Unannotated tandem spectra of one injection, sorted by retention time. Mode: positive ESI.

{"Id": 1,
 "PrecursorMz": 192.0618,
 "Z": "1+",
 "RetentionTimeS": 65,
 "moz": [150.937, 173.962, 163.991, 149.914, 118.927, 156.107, 164.935, 135.891, 109.991, 146.827, 145.966, 175.060, 148.119, 149.073, 179.976, 121.912, 99.993],
 "height": [999, 325, 300, 213, 108, 94, 66, 55, 51, 51, 47, 35, 33, 31, 29, 22, 22]}

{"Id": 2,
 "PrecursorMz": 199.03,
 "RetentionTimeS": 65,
 "moz": [157.922, 152.917, 180.985, 97.032, 82.955, 170.839, 120.920, 111.009, 92.969, 107.078, 154.855, 163.149, 80.933, 94.981, 114.041, 99.881, 128.107, 84.912],
 "height": [999, 722, 536, 368, 283, 189, 183, 182, 177, 174, 169, 169, 149, 140, 96, 93, 92, 80]}

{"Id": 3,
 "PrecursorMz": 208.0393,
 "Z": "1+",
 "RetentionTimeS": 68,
 "moz": [166.883, 189.959, 184.804, 164.015, 186.864, 166.022, 162.170, 195.801, 180.128, 188.005, 188.833, 180.904, 190.822, 120.034, 199.027, 171.116, 123.155, 178.040],
 "height": [999, 619, 190, 149, 107, 61, 61, 59, 53, 48, 48, 45, 42, 36, 31, 31, 29, 28]}

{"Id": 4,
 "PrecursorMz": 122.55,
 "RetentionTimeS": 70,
 "moz": [103.900, 102.079, 110.842, 113.018, 77.059, 78.937, 106.037],
 "height": [999, 788, 344, 67, 42, 35, 34]}

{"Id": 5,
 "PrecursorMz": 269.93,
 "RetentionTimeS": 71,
 "moz": [223.837, 228.862, 226.940, 251.156, 223.048, 241.928, 252.004, 241.049, 226.094, 244.783, 227.936, 255.826, 198.058, 196.856],
 "height": [999, 344, 212, 148, 126, 102, 85, 57, 33, 33, 27, 27, 25, 22]}

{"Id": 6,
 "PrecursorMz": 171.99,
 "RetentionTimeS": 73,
 "moz": [125.883, 88.890, 130.878, 154.055, 129.957, 150.870, 71.995, 89.884, 128.866],
 "height": [999, 193, 122, 66, 36, 27, 26, 25, 24]}

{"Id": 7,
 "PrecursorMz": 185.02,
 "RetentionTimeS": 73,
 "moz": [143.882, 164.137, 166.988, 140.816, 138.955, 149.061, 157.060, 142.948, 168.018, 172.815, 97.024, 161.944, 181.799, 121.061, 71.032, 153.097],
 "height": [999, 329, 329, 251, 222, 156, 102, 78, 67, 67, 31, 25, 25, 23, 21, 21]}

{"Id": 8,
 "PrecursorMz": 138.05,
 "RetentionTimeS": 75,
 "moz": [119.892, 95.918, 125.828, 109.970, 68.965, 116.884],
 "height": [999, 172, 127, 75, 45, 37]}

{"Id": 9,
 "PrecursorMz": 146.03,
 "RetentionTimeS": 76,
 "moz": [127.902, 124.923, 129.131, 104.873, 103.965, 118.059, 100.091, 133.973, 114.011, 116.857, 137.131, 74.070, 101.976, 109.923, 85.007, 101.047, 88.037, 68.083],
 "height": [999, 932, 568, 503, 488, 351, 200, 151, 144, 92, 85, 81, 75, 56, 53, 36, 34, 30]}

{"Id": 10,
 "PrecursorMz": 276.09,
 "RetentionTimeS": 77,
 "moz": [234.860, 258.166, 230.089, 207.863, 232.106, 248.121, 252.874, 273.132, 206.940, 234.148, 212.074, 206.011, 177.961, 94.916, 244.074, 217.903, 246.082, 203.098],
 "height": [999, 275, 195, 190, 142, 112, 96, 93, 92, 62, 59, 54, 53, 47, 44, 43, 41, 33]}

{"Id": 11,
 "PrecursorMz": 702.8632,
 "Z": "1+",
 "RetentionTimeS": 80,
 "moz": [566.627, 430.736, 634.621, 362.764],
 "height": [999, 407, 370, 49]}

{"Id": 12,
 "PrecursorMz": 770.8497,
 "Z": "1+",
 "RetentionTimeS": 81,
 "moz": [634.674, 702.618, 498.697, 566.652, 430.820, 362.834],
 "height": [999, 753, 305, 292, 136, 30]}

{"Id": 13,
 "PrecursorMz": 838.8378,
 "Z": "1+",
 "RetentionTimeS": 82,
 "moz": [702.495, 770.526, 566.693, 634.563, 430.794, 498.886],
 "height": [999, 394, 219, 169, 87, 35]}

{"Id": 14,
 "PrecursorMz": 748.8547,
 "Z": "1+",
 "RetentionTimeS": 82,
 "moz": [612.641, 680.581, 544.671, 476.851, 430.836, 408.814, 612.093, 566.697],
 "height": [999, 470, 125, 98, 69, 46, 32, 32]}

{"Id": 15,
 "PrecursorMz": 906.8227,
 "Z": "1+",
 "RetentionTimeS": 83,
 "moz": [770.570, 838.545, 702.600, 634.577, 566.733, 498.651, 872.670, 430.717, 362.803],
 "height": [999, 381, 377, 325, 93, 77, 42, 36, 21]}

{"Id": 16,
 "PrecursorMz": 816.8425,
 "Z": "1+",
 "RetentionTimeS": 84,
 "moz": [680.590, 748.584, 612.774, 544.589, 430.804, 408.750, 566.696, 681.106, 634.586, 498.691],
 "height": [999, 507, 270, 210, 74, 50, 35, 33, 21, 20]}

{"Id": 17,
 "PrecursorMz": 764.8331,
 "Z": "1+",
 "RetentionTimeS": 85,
 "moz": [628.625, 696.510, 492.741, 560.646, 424.681, 627.989],
 "height": [999, 528, 245, 180, 74, 23]}

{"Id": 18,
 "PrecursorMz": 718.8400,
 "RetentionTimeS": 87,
 "moz": [582.630, 446.751, 650.617, 514.669, 430.718, 498.561, 634.591, 378.856],
 "height": [999, 404, 338, 106, 44, 30, 28, 28]}

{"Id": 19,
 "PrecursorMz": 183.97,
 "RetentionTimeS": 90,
 "moz": [141.964, 165.885, 156.046, 123.872, 138.058, 166.826, 164.938, 152.046, 124.955, 137.092, 140.067, 112.080, 95.866],
 "height": [999, 532, 199, 161, 145, 104, 43, 31, 29, 29, 26, 23, 22]}

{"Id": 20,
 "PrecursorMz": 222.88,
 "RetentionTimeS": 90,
 "moz": [205.045, 204.021, 177.077, 194.983, 176.019, 181.075, 180.146, 163.059, 177.988, 137.178, 148.028, 166.125, 179.218, 190.191, 135.112, 138.017, 139.173, 124.912],
 "height": [999, 523, 454, 280, 214, 205, 181, 147, 93, 92, 61, 57, 56, 55, 55, 54, 51, 47]}

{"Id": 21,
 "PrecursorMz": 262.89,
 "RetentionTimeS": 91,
 "moz": [164.810, 244.969, 217.088, 244.087, 221.139, 245.947, 235.026, 142.836, 190.186, 230.112, 219.082, 215.921, 203.002, 207.032, 218.164, 233.933, 208.149, 231.019],
 "height": [999, 779, 282, 236, 107, 101, 94, 87, 77, 66, 51, 46, 42, 39, 30, 28, 27, 26]}

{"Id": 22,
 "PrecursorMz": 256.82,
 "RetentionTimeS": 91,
 "moz": [198.785, 238.085, 196.858, 238.980, 228.209, 80.879, 215.125, 229.109, 177.123, 211.954, 211.026, 161.076, 210.124, 138.871, 221.130, 184.881, 209.245, 168.890],
 "height": [999, 391, 376, 281, 110, 98, 82, 81, 73, 65, 60, 56, 51, 50, 47, 41, 33, 32]}

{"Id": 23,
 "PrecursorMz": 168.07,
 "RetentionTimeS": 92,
 "moz": [125.964, 150.065, 126.871, 139.902, 138.031, 123.997, 151.058, 107.887, 125.104, 122.017, 97.997],
 "height": [999, 448, 266, 126, 112, 68, 60, 44, 30, 29, 28]}

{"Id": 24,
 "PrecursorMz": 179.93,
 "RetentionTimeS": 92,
 "moz": [161.980, 152.025, 137.935, 133.930, 59.978, 121.090, 163.094, 120.035, 123.959, 161.028, 135.823, 139.053, 110.023, 137.052, 96.063, 122.043, 126.003, 112.111],
 "height": [999, 305, 222, 172, 120, 100, 58, 53, 52, 51, 50, 41, 36, 29, 26, 25, 24, 21]}

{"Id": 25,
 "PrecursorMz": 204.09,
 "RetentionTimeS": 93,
 "moz": [185.972, 125.924, 167.928, 137.997, 162.005, 176.097, 144.178, 149.911, 172.089, 145.189],
 "height": [999, 544, 351, 69, 61, 55, 49, 22, 21, 20]}

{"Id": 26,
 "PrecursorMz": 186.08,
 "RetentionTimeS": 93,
 "moz": [168.024, 143.988, 126.048, 142.014, 139.964, 137.999, 169.121, 157.980, 155.958, 59.949, 153.904, 123.918, 144.865, 114.068, 87.973, 150.114, 112.092, 96.115],
 "height": [999, 326, 193, 116, 116, 101, 81, 54, 47, 47, 45, 40, 39, 37, 35, 28, 23, 20]}

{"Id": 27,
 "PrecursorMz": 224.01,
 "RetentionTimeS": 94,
 "moz": [206.049, 205.082, 182.052, 177.937, 165.116, 182.975, 195.945, 191.983, 207.059, 176.077, 181.061, 195.126, 166.926, 177.138, 168.074, 179.142, 127.902, 164.023],
 "height": [999, 636, 311, 267, 197, 182, 179, 170, 170, 158, 157, 144, 142, 140, 109, 105, 73, 72]}

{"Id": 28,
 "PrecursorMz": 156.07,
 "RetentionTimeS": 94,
 "moz": [113.875, 137.961, 109.926, 128.031, 96.021, 139.028, 110.930, 96.974, 86.027, 72.043, 59.996, 112.028, 98.055],
 "height": [999, 764, 319, 245, 106, 57, 55, 54, 52, 27, 24, 24, 20]}

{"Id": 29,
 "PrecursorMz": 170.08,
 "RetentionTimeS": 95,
 "moz": [152.001, 127.968, 109.918, 141.937, 124.107, 110.888, 137.918, 152.984, 114.015, 82.098, 126.063, 134.098],
 "height": [999, 638, 182, 143, 128, 94, 51, 50, 36, 31, 27, 26]}

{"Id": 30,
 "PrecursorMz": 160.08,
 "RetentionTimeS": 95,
 "moz": [141.993, 114.013, 132.105, 100.067, 103.980, 118.120, 102.084, 123.935, 86.031, 96.972, 97.979, 142.999, 88.030],
 "height": [999, 114, 94, 81, 79, 60, 48, 32, 27, 27, 27, 27, 21]}

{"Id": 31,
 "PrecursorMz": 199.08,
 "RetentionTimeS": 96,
 "moz": [180.958, 96.973, 82.931, 163.029, 120.989, 80.946, 94.965, 106.975, 68.941, 111.018, 92.923, 153.011, 170.986, 113.977, 99.948, 97.943, 128.018, 138.960],
 "height": [999, 261, 252, 211, 201, 200, 144, 140, 127, 127, 112, 91, 91, 82, 80, 73, 67, 66]}

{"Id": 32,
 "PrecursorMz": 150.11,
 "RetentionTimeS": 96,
 "moz": [131.951, 114.073, 87.978, 121.966, 141.102, 70.019],
 "height": [999, 133, 43, 30, 24, 22]}

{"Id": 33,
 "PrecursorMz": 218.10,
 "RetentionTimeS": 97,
 "moz": [200.049, 167.969, 177.011, 185.941, 189.963, 175.948, 125.930, 137.880, 172.985, 148.034, 201.052, 171.917, 95.995, 191.066, 175.105, 107.989, 181.814, 174.142],
 "height": [999, 871, 650, 630, 326, 216, 213, 166, 79, 62, 60, 56, 50, 49, 42, 41, 40, 38]}

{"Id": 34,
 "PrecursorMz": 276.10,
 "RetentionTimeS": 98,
 "moz": [258.113, 230.109, 234.166, 259.183, 248.020, 183.915, 246.146, 231.871, 244.115, 204.162, 266.880, 153.905, 240.221, 115.988, 178.134, 202.106, 212.121, 234.892],
 "height": [999, 167, 121, 117, 105, 103, 100, 87, 79, 73, 67, 52, 40, 39, 39, 38, 36, 34]}

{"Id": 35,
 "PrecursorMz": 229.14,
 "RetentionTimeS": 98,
 "moz": [211.004, 146.944, 129.107, 193.135, 183.073, 201.085, 219.827, 169.199, 172.974, 212.212, 170.014, 184.237, 165.116, 186.967, 179.053, 189.096],
 "height": [999, 229, 185, 137, 86, 80, 64, 50, 45, 45, 42, 34, 30, 28, 25, 20]}

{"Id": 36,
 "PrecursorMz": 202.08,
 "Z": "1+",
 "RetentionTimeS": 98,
 "moz": [184.041, 129.934, 142.059, 60.074, 174.094, 160.072, 125.892, 156.059, 124.998, 165.864, 128.072, 143.104, 185.007, 170.167, 128.969, 119.981, 186.017, 157.921],
 "height": [999, 447, 420, 364, 336, 241, 180, 171, 152, 99, 96, 95, 91, 87, 84, 76, 70, 63]}

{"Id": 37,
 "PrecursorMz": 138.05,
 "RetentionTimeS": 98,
 "moz": [95.895, 119.925, 109.981, 110.912, 121.008, 68.943, 81.893, 109.028, 94.039],
 "height": [999, 363, 180, 68, 56, 55, 42, 37, 32]}

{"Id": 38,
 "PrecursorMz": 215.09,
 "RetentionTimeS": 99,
 "moz": [73.929, 197.003, 128.074, 170.080, 198.020, 187.083, 142.104, 169.059, 184.171, 173.855, 158.937, 155.994, 178.973, 206.241, 145.069, 183.077, 185.196, 135.146],
 "height": [999, 899, 236, 142, 133, 130, 100, 97, 90, 87, 82, 81, 74, 65, 55, 53, 48, 45]}

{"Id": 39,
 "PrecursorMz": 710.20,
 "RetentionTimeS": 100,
 "moz": [692.171, 679.483, 671.024, 615.977, 678.341, 691.547, 660.578, 659.882, 542.660, 449.954, 601.398, 629.734, 409.800, 671.832, 693.273, 689.006, 607.796, 648.143],
 "height": [999, 512, 437, 419, 416, 388, 379, 308, 288, 283, 281, 281, 276, 252, 231, 228, 213, 202]}

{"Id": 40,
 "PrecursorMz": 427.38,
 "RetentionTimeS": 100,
 "moz": [409.240, 268.938, 410.249, 286.988, 408.705, 418.288, 129.011, 386.125, 416.789, 367.386, 399.778, 390.996, 347.107, 385.406, 384.048, 381.458, 251.164, 187.971],
 "height": [999, 785, 455, 313, 217, 212, 201, 155, 111, 99, 91, 84, 83, 73, 71, 70, 69, 69]}

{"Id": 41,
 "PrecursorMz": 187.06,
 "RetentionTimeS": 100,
 "moz": [169.040, 59.975, 140.987, 142.933, 158.999, 104.900, 177.900, 145.876, 144.873, 127.064, 169.931, 155.166, 104.100, 108.902, 112.979, 150.836, 115.873, 101.033],
 "height": [999, 478, 160, 111, 107, 99, 98, 93, 89, 88, 85, 71, 47, 36, 32, 25, 24, 24]}

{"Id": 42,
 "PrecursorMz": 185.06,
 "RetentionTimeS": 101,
 "moz": [167.047, 149.053, 59.905, 138.995, 156.967, 124.949, 143.060, 141.064, 168.105, 143.857, 154.890, 140.103, 110.990, 153.108, 161.970, 121.033, 97.002],
 "height": [999, 345, 268, 138, 70, 62, 56, 50, 48, 35, 34, 32, 27, 26, 24, 22, 21]}

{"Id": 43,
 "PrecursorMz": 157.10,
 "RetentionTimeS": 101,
 "moz": [138.987, 110.959, 97.009, 124.894, 120.913, 128.989, 115.097, 112.920, 140.053, 100.914],
 "height": [999, 133, 110, 56, 51, 51, 46, 34, 25, 24]}

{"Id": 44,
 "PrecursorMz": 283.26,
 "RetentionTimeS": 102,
 "moz": [265.117, 247.291, 255.114, 266.020, 238.076, 236.937, 223.044, 95.043, 239.033, 192.000, 256.243, 194.121, 251.109, 221.113, 266.978, 225.181, 252.105, 165.207],
 "height": [999, 282, 215, 146, 122, 117, 101, 92, 90, 77, 74, 60, 57, 51, 50, 49, 48, 48]}

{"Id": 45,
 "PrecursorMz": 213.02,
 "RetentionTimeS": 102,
 "moz": [195.064, 194.037, 73.938, 177.029, 166.860, 185.095, 121.002, 153.051, 95.085, 196.123, 168.978, 87.999, 135.014, 152.174, 98.962, 186.097, 82.988, 181.045],
 "height": [999, 200, 185, 168, 103, 85, 78, 75, 44, 41, 41, 38, 38, 36, 34, 31, 29, 29]}

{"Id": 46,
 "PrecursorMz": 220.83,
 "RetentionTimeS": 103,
 "moz": [202.989, 202.051, 175.130, 179.064, 177.141, 193.028, 191.979, 161.045, 178.086, 165.066, 174.144, 176.013, 204.087, 136.970, 190.176, 185.030, 148.885, 135.995],
 "height": [999, 675, 194, 192, 181, 178, 147, 143, 135, 103, 95, 90, 86, 71, 61, 57, 53, 52]}

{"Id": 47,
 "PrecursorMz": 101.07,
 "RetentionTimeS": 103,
 "moz": [82.894, 72.031, 68.002, 72.892],
 "height": [999, 77, 46, 21]}

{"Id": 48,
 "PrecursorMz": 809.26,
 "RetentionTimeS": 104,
 "moz": [791.102, 773.542, 633.234, 692.771, 237.096, 612.234, 572.134, 720.806, 648.989, 737.115, 792.380, 765.208, 779.633, 625.115, 638.376, 258.881, 759.616, 660.788],
 "height": [999, 286, 228, 154, 145, 130, 127, 90, 84, 69, 61, 59, 54, 54, 52, 52, 52, 50]}

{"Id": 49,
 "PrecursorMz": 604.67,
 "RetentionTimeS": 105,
 "moz": [586.105, 587.023, 545.705, 595.574, 561.402, 454.111, 221.911, 366.272, 525.697, 499.156, 358.175, 445.109, 568.232, 538.096, 551.314, 392.229, 436.730, 446.976],
 "height": [999, 442, 163, 140, 135, 131, 125, 125, 123, 108, 102, 101, 97, 93, 92, 82, 79, 78]}

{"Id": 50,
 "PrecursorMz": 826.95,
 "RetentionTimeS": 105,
 "moz": [808.088, 736.612, 772.811, 765.250, 804.356, 808.737, 731.724, 666.187, 783.353, 506.747, 518.488, 725.357, 753.227, 707.252, 623.117, 715.157, 791.066, 656.414],
 "height": [999, 652, 639, 440, 429, 394, 382, 316, 315, 262, 251, 240, 235, 205, 194, 186, 184, 181]}

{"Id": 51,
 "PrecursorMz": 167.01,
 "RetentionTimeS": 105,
 "moz": [125.892, 124.945, 149.035, 111.007, 138.878, 150.060, 121.135, 140.118, 123.045, 106.932, 94.889, 109.089, 97.030],
 "height": [999, 417, 377, 227, 119, 75, 64, 40, 36, 36, 26, 23, 21]}

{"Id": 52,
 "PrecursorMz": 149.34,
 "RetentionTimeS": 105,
 "moz": [130.972, 121.017, 104.035, 121.922, 108.062, 132.003, 107.048, 92.920, 80.966, 86.955, 55.034, 106.112],
 "height": [999, 696, 137, 136, 123, 108, 80, 76, 44, 44, 36, 33]}

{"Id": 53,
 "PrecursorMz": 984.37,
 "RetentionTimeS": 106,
 "moz": [966.118, 807.906, 859.830, 544.172, 429.123, 964.275, 523.209, 811.531, 823.448],
 "height": [999, 243, 220, 146, 121, 115, 57, 54, 54]}

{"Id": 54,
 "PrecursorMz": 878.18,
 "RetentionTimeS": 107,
 "moz": [859.561, 868.711, 539.372, 731.441, 796.632, 842.147, 821.482, 716.254, 702.009, 835.430, 691.819, 757.595, 516.144, 816.311, 861.420, 686.345, 612.171, 603.098],
 "height": [999, 750, 651, 470, 454, 430, 429, 417, 350, 321, 282, 282, 275, 269, 236, 214, 203, 170]}

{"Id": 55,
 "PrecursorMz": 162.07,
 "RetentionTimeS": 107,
 "moz": [119.895, 118.839, 115.958, 144.073, 129.931, 125.885, 134.129, 137.159, 71.966, 152.987, 59.958],
 "height": [999, 204, 115, 107, 88, 81, 33, 25, 21, 21, 21]}

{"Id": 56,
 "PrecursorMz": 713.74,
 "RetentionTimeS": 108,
 "moz": [696.307, 695.172, 651.111, 595.393, 653.932, 589.275, 647.093, 393.043, 640.973, 579.039, 638.656, 632.671, 524.297, 590.241, 636.535, 670.256, 563.104, 652.414],
 "height": [999, 837, 336, 322, 291, 206, 185, 180, 177, 172, 172, 170, 168, 163, 162, 147, 142, 140]}

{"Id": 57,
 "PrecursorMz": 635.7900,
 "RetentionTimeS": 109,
 "moz": [617.146, 618.219, 562.357, 522.803, 403.779, 506.232, 369.297, 418.353, 522.189, 454.914, 286.289, 459.094, 556.118, 599.619, 413.113, 504.135, 440.306, 601.353],
 "height": [999, 433, 248, 210, 179, 145, 120, 111, 110, 87, 83, 83, 83, 79, 79, 78, 77, 75]}

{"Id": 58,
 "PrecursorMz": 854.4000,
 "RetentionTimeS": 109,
 "moz": [836.295, 705.922, 774.882, 843.918, 626.506, 732.907, 689.329, 734.241, 814.235, 618.401, 836.996, 719.291, 738.214, 766.378, 672.295, 426.300, 634.279, 653.167],
 "height": [999, 397, 345, 339, 335, 314, 256, 180, 174, 165, 146, 129, 101, 90, 89, 84, 74, 52]}

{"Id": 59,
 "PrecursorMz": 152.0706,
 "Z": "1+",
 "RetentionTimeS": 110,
 "moz": [109.899, 82.873, 133.998, 124.022, 110.920, 95.899, 135.051, 108.889, 106.935, 81.870],
 "height": [999, 606, 254, 174, 141, 42, 39, 26, 24, 23]}

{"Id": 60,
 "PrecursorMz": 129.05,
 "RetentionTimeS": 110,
 "moz": [110.872, 86.945, 100.885, 96.876, 82.900, 68.885, 83.923, 111.947, 85.029, 101.906],
 "height": [999, 403, 280, 215, 185, 49, 40, 34, 31, 21]}

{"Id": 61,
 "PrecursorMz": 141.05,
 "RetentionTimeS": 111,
 "moz": [122.925, 108.900, 112.888, 94.981, 98.880, 97.025, 82.898, 123.956, 80.964, 84.982, 97.967, 70.881, 95.862],
 "height": [999, 305, 251, 136, 122, 108, 56, 53, 52, 45, 28, 25, 21]}

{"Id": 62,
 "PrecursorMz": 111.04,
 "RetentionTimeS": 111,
 "moz": [82.899, 93.923, 92.939, 54.979, 89.972],
 "height": [999, 173, 138, 42, 23]}

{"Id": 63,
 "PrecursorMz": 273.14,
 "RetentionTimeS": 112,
 "moz": [255.156, 212.174, 165.992, 194.106, 237.088, 226.941, 211.053, 256.062, 199.111, 209.033, 184.054, 212.993, 228.021, 263.888, 245.177, 231.083, 225.013, 217.237],
 "height": [999, 319, 163, 157, 150, 90, 84, 77, 75, 62, 62, 62, 60, 58, 51, 49, 47, 44]}

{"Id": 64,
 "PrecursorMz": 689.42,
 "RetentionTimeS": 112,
 "moz": [671.056, 568.044, 645.326, 680.246, 654.110, 659.437, 617.096, 573.260, 643.997, 652.666, 511.658, 672.093, 570.627, 325.923, 598.902, 673.162, 463.937, 643.231],
 "height": [999, 371, 347, 332, 253, 245, 245, 237, 225, 218, 205, 185, 184, 182, 178, 154, 145, 144]}

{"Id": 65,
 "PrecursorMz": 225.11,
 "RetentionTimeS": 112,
 "moz": [206.997, 164.983, 179.106, 197.067, 208.162, 183.120, 189.123, 169.078, 120.980, 180.065, 181.018, 193.167, 166.013, 149.077, 178.162, 155.050, 124.977, 163.159],
 "height": [999, 266, 193, 171, 142, 135, 126, 91, 75, 70, 66, 60, 56, 50, 47, 45, 41, 41]}

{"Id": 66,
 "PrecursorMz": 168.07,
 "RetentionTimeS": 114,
 "moz": [125.963, 149.878, 139.957, 122.063, 137.931, 108.976, 94.907, 151.005, 124.016, 97.896, 107.948, 126.894, 111.924, 110.052],
 "height": [999, 413, 93, 40, 38, 36, 36, 35, 34, 32, 32, 26, 20, 20]}

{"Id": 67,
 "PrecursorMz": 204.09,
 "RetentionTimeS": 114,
 "moz": [185.951, 125.955, 168.009, 176.112, 162.037, 137.964, 144.046, 172.118, 157.970, 187.153, 134.105, 141.883, 189.147, 145.048],
 "height": [999, 358, 338, 172, 126, 117, 111, 53, 51, 33, 28, 26, 26, 22]}

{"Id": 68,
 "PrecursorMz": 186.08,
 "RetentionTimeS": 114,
 "moz": [168.040, 128.076, 144.045, 126.090, 142.064, 126.957, 153.909, 137.925, 169.080, 158.131, 140.008, 88.105, 144.834, 150.069, 99.981, 108.993, 114.079],
 "height": [999, 369, 325, 220, 148, 111, 79, 71, 59, 59, 57, 54, 34, 31, 28, 25, 23]}

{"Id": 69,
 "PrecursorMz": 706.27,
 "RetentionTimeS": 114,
 "moz": [688.171, 689.284, 569.265, 634.800, 670.436, 600.141, 674.066, 369.801, 564.336, 639.519, 608.250, 683.932, 575.081, 672.559, 645.410, 653.061, 389.916, 663.397],
 "height": [999, 619, 441, 357, 270, 266, 248, 233, 223, 220, 219, 210, 200, 196, 187, 186, 184, 157]}

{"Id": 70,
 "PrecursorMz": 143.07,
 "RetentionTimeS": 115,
 "moz": [124.929, 110.936, 96.944, 82.955, 115.007, 70.910, 100.937, 84.912, 98.982, 112.869, 125.969],
 "height": [999, 216, 156, 109, 76, 66, 46, 38, 35, 31, 24]}

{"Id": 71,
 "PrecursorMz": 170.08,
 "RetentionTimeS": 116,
 "moz": [151.965, 127.935, 142.007, 109.905, 153.015, 110.963, 123.956, 126.041, 138.069, 111.915, 59.913, 125.041, 113.982],
 "height": [999, 595, 173, 121, 103, 97, 86, 53, 53, 34, 23, 22, 20]}

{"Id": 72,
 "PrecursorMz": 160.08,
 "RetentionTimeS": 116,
 "moz": [141.937, 118.080, 114.011, 127.888, 100.055, 142.951, 132.100, 101.033, 124.076, 95.956],
 "height": [999, 200, 163, 92, 85, 68, 62, 35, 34, 23]}

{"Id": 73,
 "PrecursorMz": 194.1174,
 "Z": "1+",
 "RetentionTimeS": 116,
 "moz": [176.042, 151.920, 166.114, 176.996, 148.001, 137.966, 135.157, 152.926, 150.027, 133.949, 136.040, 151.114, 123.964, 129.980, 149.153, 157.902, 179.158, 122.927],
 "height": [999, 337, 228, 146, 140, 99, 85, 71, 64, 52, 43, 42, 34, 32, 31, 31, 27, 26]}

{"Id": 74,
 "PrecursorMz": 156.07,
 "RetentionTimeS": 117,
 "moz": [113.889, 137.999, 128.021, 110.068, 139.066, 95.905, 111.000, 111.907, 85.928, 97.994, 126.017, 99.917, 96.988, 123.885, 112.915, 57.894, 73.946, 67.956],
 "height": [999, 888, 285, 200, 140, 100, 77, 65, 52, 51, 50, 49, 47, 38, 36, 29, 23, 22]}

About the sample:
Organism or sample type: Ircinia campana
Instrument: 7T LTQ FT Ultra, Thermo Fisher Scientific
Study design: Dissolved organic matter in reef seawater was profiled to test how sponge metabolism changes its composition. Seawater entering (inhalant) and exiting (exhalent) two Caribbean sponge species was compared with off reef seawater.
Setting: near-shore hard bottom reef
Method: reverse phase LC, positive ESI, FT-ICR
Treatment: inhalant reef water
Material: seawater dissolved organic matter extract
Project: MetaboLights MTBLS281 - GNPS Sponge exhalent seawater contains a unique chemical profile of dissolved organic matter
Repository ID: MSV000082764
